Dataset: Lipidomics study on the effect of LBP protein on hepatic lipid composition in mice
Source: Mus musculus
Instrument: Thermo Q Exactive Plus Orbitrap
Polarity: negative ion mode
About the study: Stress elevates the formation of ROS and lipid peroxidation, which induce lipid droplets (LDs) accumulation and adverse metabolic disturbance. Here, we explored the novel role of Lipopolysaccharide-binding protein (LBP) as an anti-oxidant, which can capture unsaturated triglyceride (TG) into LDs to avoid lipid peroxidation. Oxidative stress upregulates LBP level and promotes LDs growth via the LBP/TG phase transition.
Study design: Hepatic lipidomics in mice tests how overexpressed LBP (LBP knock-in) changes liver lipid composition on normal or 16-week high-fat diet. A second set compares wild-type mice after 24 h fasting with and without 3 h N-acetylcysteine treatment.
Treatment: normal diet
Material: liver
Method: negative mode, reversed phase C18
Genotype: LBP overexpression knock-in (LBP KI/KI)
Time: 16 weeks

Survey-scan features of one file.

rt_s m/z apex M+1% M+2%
458 299.2206 4.4e4 - -
459 298.2447 7.8e4 - -
459 314.9305 4.4e4 - -
461 215.0177 1.2e5 - -
461 839.5038 8.0e4 67 -
461 255.1219 6.7e4 - -
461 869.5143 6.2e4 - -
461 316.0340 4.9e4 - -
462 1162.3968 7.6e4 - -
462 214.1432 5.6e4 - -
462 205.0237 5.2e4 - -
462 257.2103 4.5e4 - -
464 874.4807 3.2e5 - -
464 745.5465 2.5e5 33 -
464 1032.4359 2.4e5 56 -
464 890.4446 2.3e5 55 -
464 632.4889 1.5e5 - -
464 886.4330 1.3e5 - -
464 1100.4233 1.2e5 - -
464 948.4242 9.2e4 - -
464 1042.3934 9.1e4 - -
464 904.4607 8.2e4 64 -
464 926.4432 8.1e4 - -
464 201.6234 7.3e4 - -
464 279.8547 7.1e4 - -
464 912.4366 6.7e4 74 -
464 893.5311 6.1e4 - -
464 1019.4013 5.5e4 - -
464 219.8434 5.4e4 - -
464 1168.4100 5.1e4 - -
464 217.1060 5.0e4 - -
464 238.8685 4.4e4 - -
465 748.5085 1.9e5 - -
465 864.4519 1.3e5 76 -
465 844.4475 6.8e4 - -
465 699.4748 6.0e4 - -
465 240.8689 5.3e4 - -
465 1110.3766 5.1e4 - -
465 201.6288 4.2e4 - -
465 273.1326 4.1e4 - -
466 257.1011 5.8e4 - -
466 201.8748 5.5e4 - -
466 507.8725 5.4e4 - -
466 325.8600 4.9e4 - -
466 267.0713 4.6e4 - -
466 361.1611 4.5e4 - -
466 379.9191 3.9e4 - -
468 854.4900 1.3e5 - -
468 975.4107 7.4e4 - -
468 297.1682 3.9e4 - -
469 866.5121 1.6e5 - -
469 255.1583 6.9e4 - -
471 500.3645 1.1e5 - -
472 999.4434 2.1e5 - -
472 377.0831 2.0e5 - -
472 1123.4424 2.0e5 77 -
472 505.3292 1.6e5 - -
472 469.0183 1.2e5 - -
472 227.1269 1.0e5 - -
472 1198.4497 9.4e4 - -
472 343.2465 9.3e4 - -
473 1025.4244 3.1e5 59 34
473 1093.4122 3.0e5 - -
473 942.4869 2.9e5 38 -
473 941.4794 2.6e5 - -
473 977.4634 2.6e5 - -
473 736.4878 2.4e5 - -
473 1009.4667 2.2e5 70 56
473 983.4573 2.2e5 57 -
473 260.7700 1.8e5 - -
473 459.3239 1.8e5 - -
473 213.1114 1.7e5 - -
473 1191.4309 1.6e5 - -
473 1024.4182 1.4e5 - -
473 203.0584 1.4e5 - -
473 1077.4507 1.2e5 - -
473 215.9857 9.1e4 - -
475 285.2051 1.7e5 - -
475 1010.5313 1.6e5 - -
475 327.2154 1.5e5 - -
475 1051.4439 1.4e5 - -
475 1119.4309 1.2e5 - -
475 1161.3969 1.1e5 - -
475 271.1168 9.8e4 - -
475 227.0906 8.9e4 - -
475 270.2137 8.9e4 - -
475 329.2310 7.4e4 - -
475 203.0906 7.1e4 - -
476 226.9641 1.7e5 - -
476 213.0750 8.5e4 - -
476 309.1690 7.2e4 - -
476 201.1477 5.9e4 - -
478 814.5116 1.3e5 - -
478 229.1063 1.0e5 - -
478 457.3141 1.0e5 - -
479 220.8822 2.4e5 - -
479 1013.4857 2.1e5 - -
479 1155.4768 2.0e5 - -
479 916.5274 1.8e5 - -
479 1081.4736 1.6e5 - -
479 221.1334 1.2e5 - -
480 388.8714 1.0e5 - -
482 891.4719 3.1e5 45 27
482 940.4495 2.5e5 - -
482 1031.4587 2.4e5 60 -
482 910.4993 1.8e5 - -
482 909.5444 1.7e5 48 -
482 257.1738 1.2e5 - -
482 356.9186 7.2e4 - -
482 219.0854 6.5e4 - -
482 374.9041 5.3e4 - -
483 963.4713 3.4e5 - -
483 850.4802 2.6e5 49 -
483 1105.4600 2.5e5 73 -
483 387.1118 2.1e5 - -
483 1099.4450 1.6e5 - -
483 208.6292 1.5e5 - -
483 208.3845 1.5e5 - -
483 985.4618 1.3e5 - -
483 1027.4456 1.3e5 - -
483 866.4456 1.3e5 - -
483 241.1062 1.2e5 - -
483 1173.4471 1.0e5 - -
483 960.4608 9.7e4 - -
483 1008.4392 9.3e4 - -
483 208.6350 9.3e4 - -
483 271.0053 7.4e4 - -
483 390.8677 6.9e4 - -
483 207.0645 6.2e4 - -
484 1001.4243 3.1e5 51 -
484 853.5590 2.7e5 - -
484 694.4264 2.6e5 - -
484 664.4163 2.4e5 - -
484 1069.4117 2.2e5 - -
484 266.1494 1.6e5 - -
484 230.0267 1.3e5 - -
484 443.2985 1.0e5 - -
484 248.8979 9.9e4 - -
484 298.2447 9.9e4 - -
484 232.9302 6.1e4 - -
484 243.0606 5.0e4 - -
486 787.4701 1.2e5 - -
486 905.5298 1.2e5 - -
486 402.8822 9.4e4 - -
486 241.1789 8.7e4 - -
486 205.0235 5.1e4 - -
487 877.2100 2.7e5 - -
489 895.5303 2.2e5 - -
489 1072.4880 1.8e5 - -
489 900.5705 1.6e5 - -
489 1066.4723 1.3e5 - -
489 710.4723 1.0e5 - -
489 845.5148 6.6e4 - -
489 275.1482 4.4e4 - -
490 790.5108 2.8e5 35 34
490 998.4843 1.7e5 56 -
490 930.4965 1.5e5 - -
490 946.4695 1.2e5 - -
490 200.1350 1.2e5 - -
490 1014.4562 1.1e5 - -
490 368.8868 9.0e4 - -
490 1134.4590 8.8e4 - -
490 926.4887 8.4e4 - -
490 914.5194 8.3e4 - -
490 943.4793 7.6e4 - -
490 215.1634 6.9e4 - -
490 214.8827 6.2e4 - -
490 200.1405 6.0e4 - -
490 899.4816 4.6e4 - -
491 854.4907 3.1e5 50 -
491 922.4778 1.1e5 54 -
491 1048.4995 9.9e4 - -
491 314.2396 8.2e4 - -
491 214.9923 6.4e4 - -
491 812.5392 5.0e4 - -
493 1054.5176 2.1e5 64 -
493 840.5263 1.8e5 75 57
493 980.5125 1.5e5 - -
493 1122.5029 1.2e5 - -
493 229.8723 8.5e4 - -
493 764.5183 8.0e4 - -
493 289.8833 8.0e4 - -
493 212.6391 7.8e4 - -
493 254.9371 7.6e4 - -
493 298.9997 5.7e4 - -
493 361.1609 5.4e4 - -
493 214.1431 4.3e4 - -
494 226.7992 2.9e5 - -
494 758.4934 2.9e5 45 -
494 882.4984 2.4e5 - -
494 814.5125 2.4e5 45 34
494 686.4721 2.0e5 - -
494 954.4965 2.0e5 - -
494 1096.4884 1.7e5 50 -
494 908.5094 1.5e5 - -
494 493.2387 1.4e5 - -
494 1022.4841 1.4e5 - -
494 863.5589 1.4e5 - -
494 206.1350 1.4e5 - -
494 976.4957 1.1e5 - -
494 213.0133 8.9e4 - -
494 966.4674 8.5e4 - -
494 223.1321 5.2e4 - -
494 283.1528 4.2e4 - -
495 1090.4697 1.7e5 - -
495 1038.4583 1.5e5 - -
495 876.5016 1.4e5 - -
495 288.9344 9.0e4 - -
495 460.3274 6.8e4 - -
495 313.1999 6.6e4 - -
495 228.1585 6.2e4 - -
495 404.8794 5.9e4 - -
495 498.8458 4.5e4 - -
497 940.4494 2.9e5 - -
497 1019.5037 1.7e5 - -
497 301.5455 1.6e5 - -
497 934.4322 1.2e5 - -
497 339.2516 8.2e4 - -
497 213.0750 7.9e4 - -
497 289.1272 6.5e4 - -
497 219.8433 6.3e4 - -
497 257.1012 5.0e4 - -
498 828.4759 2.2e5 - -
498 272.2294 9.6e4 - -
498 592.8330 6.7e4 - -
500 820.5087 3.3e5 69 -
500 602.4791 1.9e5 - -
500 1028.4412 6.2e4 - -
500 312.2241 5.5e4 - -
501 881.4723 3.4e5 - -
501 664.4155 2.9e5 32 -
501 1063.4900 2.2e5 72 -
501 214.8823 1.2e5 - -
501 921.5477 1.1e5 - -
501 985.4734 8.3e4 - -
501 297.2049 5.8e4 - -
501 214.9497 5.7e4 - -
501 255.1218 5.1e4 - -
501 1199.4621 4.6e4 - -
501 243.0601 4.3e4 - -
503 301.5372 1.2e5 - -
503 733.4779 8.6e4 - -
503 239.1271 7.1e4 - -
503 240.8690 5.0e4 - -
503 472.3330 4.4e4 - -
503 299.2206 4.3e4 - -
503 239.9474 4.0e4 - -
504 816.5271 2.2e5 62 42
504 956.5127 1.8e5 - -
504 1098.5023 1.5e5 65 -
504 952.5031 1.2e5 - -
504 1092.4873 1.2e5 - -
504 206.6388 1.1e5 - -
504 1040.4728 9.5e4 - -
504 878.5180 8.9e4 - -
504 1020.4912 8.1e4 - -
504 249.8059 5.8e4 - -
504 231.0029 5.5e4 - -
504 206.8901 5.5e4 - -
504 334.8955 4.8e4 - -
505 771.5137 3.2e5 52 -
505 816.4753 1.3e5 - -
505 1024.4998 1.2e5 - -
505 215.0175 1.2e5 - -
505 294.9512 1.1e5 - -
505 972.4886 1.0e5 - -
505 259.0342 5.0e4 - -
505 225.0748 4.3e4 - -
507 880.5270 1.7e5 48 -
507 909.5456 7.1e4 - -
507 443.8624 5.0e4 - -
507 275.1118 4.7e4 - -
507 395.8912 4.4e4 - -
507 223.1320 4.0e4 - -
508 1007.5041 2.4e5 41 -
508 953.5345 2.3e5 60 -
508 215.0201 1.5e5 - -
508 1021.5178 1.1e5 - -
508 1075.4907 9.9e4 - -
508 435.8911 9.3e4 - -
508 527.3919 7.3e4 - -
508 270.2137 7.2e4 - -
508 300.8998 6.9e4 - -
508 876.4906 6.5e4 - -
508 255.1583 6.3e4 - -
508 293.2101 4.8e4 - -
509 848.4616 2.8e5 37 -
509 916.4490 1.5e5 - -
509 362.9383 1.4e5 - -
509 588.8945 1.0e5 - -
509 944.5580 9.4e4 71 -
509 843.5402 7.1e4 - -
509 984.4394 5.5e4 - -
509 770.4467 5.2e4 - -
509 618.8475 4.3e4 - -
509 267.1420 4.1e4 - -
511 898.4779 2.9e5 51 -
511 514.8896 2.4e5 - -
511 966.4651 1.5e5 48 -
511 582.8777 1.4e5 - -
511 456.8584 1.3e5 - -
511 276.7973 1.3e5 - -
511 530.8627 1.1e5 - -
511 960.4485 8.3e4 - -
511 384.8591 8.2e4 - -
511 576.8598 7.2e4 - -
511 468.8934 6.7e4 - -
511 1034.4518 6.6e4 - -
511 510.8782 6.1e4 - -
511 504.8621 5.8e4 - -
511 650.8645 5.5e4 - -
511 666.8380 5.1e4 - -
511 879.5755 4.9e4 - -
511 325.8598 4.6e4 - -
511 660.8194 4.5e4 - -
512 446.9028 2.9e5 - -
512 774.4990 2.7e5 47 -
512 784.5088 1.9e5 55 -
512 520.9066 1.9e5 - -
512 462.8754 1.7e5 - -
512 306.9169 1.1e5 - -
512 440.8855 1.0e5 - -
512 436.8751 1.0e5 - -
512 524.8452 9.4e4 - -
512 442.8911 8.9e4 - -
512 374.9040 8.5e4 - -
512 308.9139 6.9e4 - -
512 841.5166 6.7e4 - -
512 892.4610 6.7e4 - -
512 356.9193 6.0e4 - -
512 820.4593 5.9e4 - -
512 498.9126 4.0e4 - -
512 452.8449 4.0e4 - -
514 897.5447 3.5e5 58 -
514 872.4626 3.4e5 56 23
514 838.5559 2.8e5 50 -
514 940.4502 1.5e5 - -
514 598.8502 9.6e4 - -
514 866.4459 7.9e4 - -
514 794.4466 6.5e4 - -
514 906.5430 6.4e4 - -
514 656.8816 5.4e4 - -
514 316.8851 5.4e4 - -
514 375.8753 5.2e4 - -
514 430.9253 4.9e4 - -
515 930.4991 1.9e5 45 -
515 333.1331 1.3e5 - -
515 472.8300 5.9e4 - -
515 341.2673 5.7e4 - -
515 299.1843 5.7e4 - -
515 283.2259 5.2e4 - -
516 790.5114 3.1e5 - -
516 1072.4891 2.1e5 - -
516 998.4875 1.8e5 66 -
516 852.5014 1.6e5 - -
516 1066.4725 1.4e5 49 -
516 946.4717 1.2e5 - -
516 200.1350 1.1e5 - -
516 1140.4755 1.0e5 - -
516 942.4678 1.0e5 - -
516 1134.4601 1.0e5 62 -
516 983.5114 7.1e4 - -
516 200.1406 4.9e4 - -
516 257.2102 4.2e4 - -
518 856.5276 3.1e5 - -
518 796.5092 2.9e5 47 -
518 924.5134 1.6e5 - -
518 225.9581 4.4e4 - -
519 1122.5039 2.2e5 - -
519 379.2659 1.7e5 - -
519 361.1610 9.6e4 - -
519 344.1330 8.3e4 - -
519 236.1036 6.8e4 - -
521 964.5353 2.2e5 76 -
521 1064.4735 2.2e5 - -
521 500.3643 1.4e5 - -
521 970.4960 1.2e5 - -
521 1038.4806 1.1e5 - -
521 486.3485 1.0e5 - -
521 285.9064 8.0e4 - -
521 225.8953 5.6e4 - -
522 934.5200 3.1e5 56 40
522 867.5460 3.0e5 - -
522 212.8960 2.8e5 - -
522 932.4622 1.6e5 89 -
522 271.1896 9.4e4 - -
522 307.1894 7.3e4 - -
523 295.2258 2.7e5 - -
523 658.3961 1.9e5 - -
523 1792.0801 1.3e5 - -
523 202.0126 1.1e5 - -
523 242.1743 1.1e5 - -
523 239.0906 9.5e4 - -
523 294.1770 8.4e4 - -
523 269.1742 7.5e4 - -
523 313.2000 7.4e4 - -
525 713.4911 3.2e5 - -
525 221.0228 2.0e5 - -
525 1065.4782 1.7e5 - -
525 976.5013 1.7e5 - -
